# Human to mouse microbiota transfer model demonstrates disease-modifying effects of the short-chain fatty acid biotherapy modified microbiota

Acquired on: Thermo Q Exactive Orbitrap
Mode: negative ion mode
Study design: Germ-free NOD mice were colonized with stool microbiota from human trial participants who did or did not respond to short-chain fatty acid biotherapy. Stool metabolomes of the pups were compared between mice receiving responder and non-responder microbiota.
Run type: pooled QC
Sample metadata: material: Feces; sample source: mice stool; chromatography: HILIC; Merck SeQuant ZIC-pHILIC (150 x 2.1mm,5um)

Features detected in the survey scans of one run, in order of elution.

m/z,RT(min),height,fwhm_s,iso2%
200.0646,9.46,4.1e5,28,-
147.0571,9.46,3.6e5,60,-
227.0231,9.46,3.6e5,22,-
301.1401,9.46,3.5e5,33,-
351.1560,9.46,3.3e5,53,-
264.0874,9.46,2.7e5,24,-
402.1385,9.46,2.6e5,14,-
323.1369,9.48,1.9e6,29,-
240.0281,9.48,6.5e5,15,-
135.0451,9.48,5.6e5,36,-
275.0722,9.48,5.4e5,15,-
144.1029,9.48,4.5e5,19,-
201.0227,9.48,4.3e5,14,-
799.1712,9.48,3.2e5,17,-
222.9918,9.49,1.6e6,15,-
123.0451,9.49,7.8e5,18,-
407.1123,9.49,3.3e5,26,-
386.1098,9.49,2.8e5,11,-
183.0661,9.52,2.2e6,15,-
403.1720,9.52,2.0e6,36,-
289.1410,9.52,8.5e5,18,-
163.0399,9.52,5.2e5,15,-
350.1089,9.52,4.0e5,29,-
413.5817,9.52,4.0e5,15,-
214.1197,9.52,3.9e5,15,-
392.1458,9.52,3.9e5,24,-
827.1660,9.52,3.6e5,15,-
324.1396,9.52,3.2e5,18,-
389.1081,9.52,3.1e5,20,-
112.0515,9.52,2.9e5,17,-
230.0754,9.52,2.9e5,25,-
187.0248,9.54,8.2e5,16,-
221.0456,9.54,7.6e5,15,-
499.1665,9.54,4.7e5,19,-
372.1886,9.54,4.5e5,29,-
162.0230,9.54,4.2e5,33,-
357.1201,9.54,4.1e5,21,-
208.0284,9.55,1.3e6,15,-
145.0506,9.55,7.2e5,50,-
291.0723,9.55,3.9e5,35,-
348.1285,9.55,3.1e5,37,-
164.0578,9.57,2.2e6,14,-
246.0982,9.57,1.7e6,33,-
307.1300,9.57,1.3e6,18,-
278.0699,9.57,9.3e5,26,-
198.0234,9.57,5.2e5,17,-
110.0246,9.57,3.9e5,19,-
355.1503,9.57,3.1e5,7,-
276.0513,9.58,5.1e5,25,-
261.0983,9.58,5.0e5,66,-
279.1348,9.58,4.1e5,15,-
133.0506,9.60,2.1e6,33,-
190.0720,9.60,1.0e6,54,-
413.0800,9.60,8.4e5,21,-
209.0552,9.60,5.4e5,14,-
233.0124,9.60,5.2e5,13,-
249.0982,9.60,3.6e5,50,-
205.0911,9.60,3.1e5,19,-
302.0878,9.61,8.0e5,47,-
206.0128,9.61,5.9e5,19,-
191.0197,9.61,5.0e5,15,-
186.0408,9.61,4.0e5,47,-
125.0355,9.61,3.1e5,19,-
335.1251,9.61,3.0e5,13,-
306.0996,9.63,4.8e5,19,-
142.0872,9.63,4.5e5,16,-
110.9579,9.63,4.1e5,15,-
327.1306,9.63,3.5e5,41,-
100.0039,9.63,3.1e5,10,-
352.1041,9.63,2.9e5,36,-
191.0019,9.64,1.3e6,16,-
203.1037,9.64,1.2e6,32,-
273.0878,9.64,5.5e5,13,-
229.0980,9.64,5.5e5,15,-
381.1306,9.64,3.9e5,39,-
300.0726,9.64,2.8e5,25,-
342.1316,9.66,5.2e5,10,-
214.0356,9.66,4.9e5,30,-
236.0676,9.66,3.8e5,16,-
238.1085,9.66,3.0e5,49,-
189.0961,9.66,2.9e5,37,-
164.5494,9.66,2.8e5,12,-
160.0615,9.67,2.8e6,36,-
175.0247,9.67,1.4e6,16,-
211.0280,9.67,1.3e6,15,-
176.9863,9.67,8.2e5,12,-
356.1476,9.67,7.5e5,40,-
357.2505,9.67,4.6e5,42,-
368.1464,9.67,4.0e5,20,-
139.0512,9.67,3.5e5,34,-
157.0141,9.67,3.2e5,25,-
343.1313,9.67,2.7e5,4,-
231.1238,9.69,1.0e6,41,-
236.0565,9.69,1.0e6,20,-
234.0983,9.69,9.7e5,15,-
198.0881,9.69,6.0e5,52,-
246.0613,9.69,5.0e5,14,-
239.0673,9.69,3.6e5,19,-
204.0310,9.69,3.3e5,14,-
256.1188,9.69,3.2e5,14,-
180.9813,9.69,3.0e5,20,-
398.0745,9.71,8.6e5,24,-
170.0459,9.71,5.3e5,36,-
449.1306,9.71,4.1e5,43,-
412.0552,9.71,3.3e5,10,-
173.0648,9.72,6.3e5,28,-
207.0303,9.72,4.9e5,10,-
206.9812,9.72,4.3e5,10,-
206.9701,9.72,3.0e5,8,-
268.0469,9.72,2.8e5,11,-
111.0450,9.72,2.7e5,34,-
255.0706,9.74,1.8e6,19,-
317.1029,9.74,5.0e5,17,-
116.0352,9.74,3.1e5,47,-
143.0713,9.74,2.8e5,17,-
373.1136,9.74,2.7e5,16,-
184.0251,9.74,2.7e5,15,-
567.1348,9.75,2.8e6,39,-
117.0557,9.75,9.5e5,74,-
315.1206,9.75,5.7e5,75,-
375.1193,9.75,5.5e5,14,-
465.1513,9.75,3.1e5,28,-
365.1527,9.75,2.8e5,7,-
216.0511,9.77,2.4e6,15,-
245.0935,9.77,2.2e6,16,-
477.1293,9.77,5.3e5,11,-
197.1183,9.77,4.8e5,44,-
291.1090,9.77,4.3e5,75,-
466.0556,9.77,4.1e5,10,-
220.0365,9.77,3.3e5,17,-
207.0131,9.77,2.7e5,8,-
341.0514,9.77,2.6e5,10,-
342.1670,9.78,1.1e6,45,-
220.0643,9.78,5.2e5,21,-
797.1549,9.78,3.2e5,24,-
262.0579,9.78,3.2e5,21,-
451.0662,9.80,2.0e6,18,-
253.0828,9.80,6.4e5,19,-
271.0458,9.80,3.4e5,17,-
254.1028,9.81,8.4e5,16,-
324.0229,9.81,4.0e5,19,-
342.0798,9.81,3.5e5,18,-
321.1092,9.81,3.5e5,28,-
369.1127,9.81,2.8e5,9,-
220.0824,9.83,1.4e6,30,-
398.5760,9.83,5.6e5,18,-
397.1260,9.83,3.7e5,20,-
284.0537,9.83,3.5e5,11,-
308.0782,9.83,2.7e5,5,-
258.0516,9.84,1.8e6,15,-
176.0564,9.84,1.3e6,39,-
275.0771,9.84,8.4e5,68,-
306.0574,9.84,7.4e5,15,-
193.0175,9.84,6.6e5,31,-
279.0387,9.84,6.2e5,13,-
265.0445,9.84,5.9e5,15,-
336.1087,9.84,5.3e5,39,-
228.0514,9.84,3.0e5,27,-
206.1035,9.84,2.7e5,10,-
200.0564,9.86,2.6e6,26,-
251.1033,9.86,9.4e5,20,-
568.1379,9.86,8.8e5,34,-
181.0177,9.86,5.2e5,14,-
301.0357,9.86,3.7e5,26,-
210.9918,9.86,3.1e5,13,-
297.0614,9.86,2.8e5,13,-
353.0335,9.87,7.3e5,17,-
303.1572,9.87,6.9e5,18,-
196.0002,9.87,5.7e5,24,-
493.0992,9.87,4.3e5,17,-
260.0768,9.87,3.3e5,32,-
281.0347,9.87,2.8e5,17,-
259.1184,9.89,1.2e6,15,-
184.0727,9.89,8.0e5,21,-
147.0449,9.89,6.7e5,16,-
284.1134,9.89,5.8e5,32,-
216.0340,9.89,5.0e5,17,-
214.0450,9.89,4.7e5,21,-
246.0450,9.89,3.4e5,21,-
739.4956,9.89,3.2e5,5,-
156.0777,9.89,3.0e5,22,-
237.0877,9.89,2.9e5,34,-
279.1092,9.89,2.7e5,16,-
408.1776,9.89,2.6e5,27,-
327.0721,9.90,1.3e6,17,-
282.0289,9.90,4.4e5,17,-
149.0455,9.90,3.2e5,18,-
122.0247,9.90,2.8e5,15,-
569.1123,9.90,2.7e5,24,-
240.0877,9.92,2.3e6,43,-
446.1414,9.92,1.7e6,13,-
165.0227,9.92,1.6e6,35,-
408.1154,9.92,5.0e5,20,-
248.0578,9.92,4.4e5,18,-
196.9926,9.92,4.1e5,25,-
167.0348,9.93,8.5e5,18,-
349.1141,9.93,5.5e5,14,-
215.1036,9.93,4.3e5,25,-
174.0988,9.95,2.4e6,15,-
186.9705,9.95,4.1e5,32,-
249.0073,9.95,4.0e5,21,-
363.1188,9.95,3.2e5,16,-
192.0667,9.95,2.6e5,47,-
147.0298,9.96,8.3e5,15,-
227.0673,9.96,7.3e5,34,-
429.1984,9.96,3.3e5,35,-
255.1240,9.96,3.0e5,19,-
346.1617,9.96,2.7e5,17,-
421.1603,9.96,2.6e5,9,-
129.0192,9.98,5.6e5,44,-
275.1020,9.98,5.2e5,17,-
146.0458,9.98,4.6e5,34,-
263.0228,9.98,4.1e5,19,-
204.9812,9.98,3.6e5,14,-
328.1520,9.98,2.8e5,16,-
334.0601,9.98,2.7e5,19,-
90.0276,9.98,2.6e5,19,-
387.1082,9.99,1.3e6,19,-
273.0809,9.99,3.9e5,45,-
327.1178,9.99,3.5e5,10,-
530.1282,9.99,3.2e5,19,-
201.1132,10.01,1.5e6,46,-
173.0817,10.01,1.1e6,27,-
206.9810,10.01,7.8e5,13,-
207.0508,10.01,3.7e5,70,-
114.0195,10.01,3.6e5,11,-
198.0771,10.02,1.4e6,21,-
292.1041,10.02,8.4e5,45,-
379.1503,10.02,5.8e5,16,-
412.0545,10.02,4.9e5,10,-
245.0779,10.02,3.9e5,15,-
351.1188,10.02,3.1e5,7,-
399.1877,10.02,3.0e5,20,-
225.0514,10.02,3.0e5,16,-
265.1191,10.04,1.5e6,14,-
193.0504,10.04,1.2e6,12,-
122.0660,10.04,8.0e5,10,-
218.1031,10.04,7.5e5,60,-
171.0298,10.04,4.2e5,24,-
268.9973,10.04,3.3e5,10,-
171.0410,10.04,2.9e5,12,-
323.0772,10.05,1.5e6,27,-
228.9786,10.05,1.5e6,13,-
174.0406,10.05,9.5e5,16,-
331.1019,10.05,8.7e5,11,-
659.3318,10.05,5.8e5,15,-
100.0529,10.05,4.3e5,16,-
270.0617,10.05,3.9e5,29,-
432.1224,10.07,4.5e5,21,-
465.1506,10.08,5.0e5,28,-
339.1186,10.08,4.3e5,47,-
87.0084,10.08,3.6e5,10,-
564.1426,10.08,3.3e5,29,-
424.2085,10.08,2.8e5,5,-
399.1493,10.08,2.7e5,5,-
244.0825,10.10,1.9e6,64,-
410.0758,10.10,1.3e6,14,-
202.1081,10.10,4.8e5,13,-
347.1244,10.10,4.7e5,28,-
243.0984,10.10,3.8e5,35,-
513.0905,10.10,2.8e5,15,-
236.0778,10.11,9.3e5,16,-
158.0458,10.11,9.1e5,35,-
343.1506,10.11,5.8e5,23,-
171.0721,10.11,2.9e5,5,-
394.1130,10.11,2.8e5,5,-
149.0719,10.13,7.1e5,18,-
225.0769,10.13,3.5e5,33,-
276.0733,10.13,3.4e5,16,-
173.5398,10.13,3.2e5,24,-
326.0879,10.13,3.1e5,6,-
301.1053,10.13,2.8e5,9,-
158.0641,10.13,2.8e5,12,-
563.1397,10.14,7.9e5,44,-
201.0514,10.14,7.5e5,15,-
257.1142,10.14,4.4e5,25,-
495.1185,10.14,4.0e5,22,-
301.0562,10.14,2.8e5,10,-
345.1316,10.14,2.7e5,8,-
280.0834,10.16,4.2e5,35,-
430.1339,10.16,2.7e5,8,-
122.0612,10.16,2.6e5,22,-
222.0994,10.16,2.6e5,10,-
112.0515,10.17,4.5e5,15,-
305.1161,10.17,3.5e5,19,-
157.0131,10.19,8.5e5,14,-
327.1314,10.19,5.7e5,14,-
87.0085,10.19,4.4e5,12,-
292.0826,10.19,4.3e5,38,-
538.1260,10.19,2.7e5,16,-
108.0454,10.19,2.6e5,5,-
298.0923,10.20,2.6e5,5,-
273.0382,10.22,8.2e5,16,-
539.1392,10.22,6.1e5,13,-
223.0823,10.22,4.2e5,61,-
342.1177,10.22,3.6e5,21,-
388.1191,10.22,3.4e5,8,-
264.0471,10.22,2.8e5,7,-
235.0822,10.24,2.7e6,54,-
228.0989,10.24,2.0e6,34,-
110.0359,10.24,1.3e6,17,-
282.1214,10.24,7.8e5,12,-
273.1818,10.24,5.1e5,16,-
360.1272,10.24,3.0e5,9,-
287.1498,10.24,3.0e5,12,-
154.0144,10.24,2.9e5,12,-
449.1291,10.24,2.9e5,14,-
424.1422,10.24,2.8e5,7,-
281.0664,10.24,2.7e5,26,-
267.0178,10.25,8.9e5,31,-
141.0192,10.25,6.8e5,17,-
237.0406,10.25,3.2e5,24,-
202.0411,10.27,1.0e6,6,-
195.0662,10.27,5.3e5,25,-
288.0813,10.27,5.0e5,15,-
209.0476,10.27,3.1e5,9,-
311.0758,10.27,2.7e5,8,-
305.0880,10.28,2.1e6,126,-
151.0400,10.28,1.9e6,15,-
220.0726,10.28,1.6e6,23,-
196.0722,10.28,1.0e6,21,-
570.1349,10.28,6.8e5,25,-
384.0764,10.28,5.2e5,18,-
299.1233,10.28,4.8e5,15,-
155.0824,10.28,4.1e5,13,-
797.1550,10.28,3.2e5,10,-
150.5807,10.28,3.1e5,18,-
187.0245,10.28,2.9e5,5,-
431.0830,10.28,2.9e5,15,-
164.5495,10.30,6.1e5,22,-
281.1141,10.30,5.1e5,45,-
158.0642,10.30,5.0e5,14,-
172.0248,10.30,4.8e5,15,-
270.0734,10.30,3.6e5,19,-
433.1125,10.30,3.1e5,9,-
201.0405,10.31,1.7e6,27,-
202.0464,10.31,1.2e6,15,-
231.1239,10.31,8.9e5,15,-
247.0933,10.31,8.7e5,28,-
149.0817,10.31,5.6e5,19,-
246.0876,10.31,5.4e5,14,-
373.1129,10.31,4.5e5,14,-
353.1348,10.31,3.0e5,8,-
284.0439,10.33,8.3e5,30,-
176.0466,10.33,7.6e5,16,-
147.0662,10.33,6.3e5,29,-
213.0075,10.33,5.8e5,14,-
329.1350,10.33,4.6e5,69,-
326.1091,10.33,4.3e5,27,-
260.0862,10.33,4.0e5,15,-
168.0665,10.33,3.2e5,7,-
379.1266,10.33,2.9e5,9,-
363.1082,10.33,2.8e5,11,-
239.0671,10.34,2.8e6,15,-
91.0399,10.34,2.5e6,5,-
396.1290,10.34,8.3e5,34,-
135.0663,10.34,8.0e5,18,-
413.1651,10.34,3.6e5,12,-
159.0661,10.34,3.3e5,33,-
210.0883,10.34,3.1e5,14,-
108.0454,10.34,2.8e5,13,-
326.0882,10.34,2.7e5,17,-
285.1093,10.36,1.6e6,52,-
307.1299,10.36,9.3e5,15,-
307.0845,10.36,8.8e5,17,-
263.0776,10.36,8.5e5,84,-
290.1247,10.36,6.8e5,67,-
438.1613,10.36,6.3e5,24,-
262.0718,10.36,3.6e5,19,-
219.0873,10.36,3.2e5,18,-
251.0227,10.36,3.1e5,18,-
421.1295,10.36,2.9e5,39,-
265.0934,10.37,7.4e5,23,-
245.0302,10.37,5.5e5,15,-
153.0390,10.37,4.9e5,20,-
87.0085,10.37,4.8e5,10,-
428.0864,10.39,1.2e6,22,-
317.1361,10.39,1.2e6,43,-
320.0776,10.39,1.2e6,20,-
385.0922,10.39,7.1e5,22,-
253.1308,10.39,4.2e5,14,-
401.1073,10.39,3.0e5,18,-
380.0963,10.39,2.9e5,11,-
297.1091,10.40,2.0e6,24,-
181.0367,10.40,1.4e6,14,-
143.0349,10.40,1.3e6,27,-
152.0360,10.40,4.2e5,24,-
273.0973,10.40,3.8e5,46,-
289.1655,10.40,3.7e5,21,-
192.0426,10.40,3.3e5,18,-
369.1415,10.40,3.2e5,5,-
213.0879,10.40,2.9e5,14,-
215.0757,10.40,2.9e5,13,-
271.0820,10.42,1.8e6,31,-
338.1101,10.42,6.9e5,17,-
334.1144,10.42,5.6e5,13,-
319.1030,10.42,3.8e5,31,-
177.0226,10.42,2.7e5,7,-
316.1514,10.43,6.1e5,17,-
321.1089,10.43,5.4e5,15,-
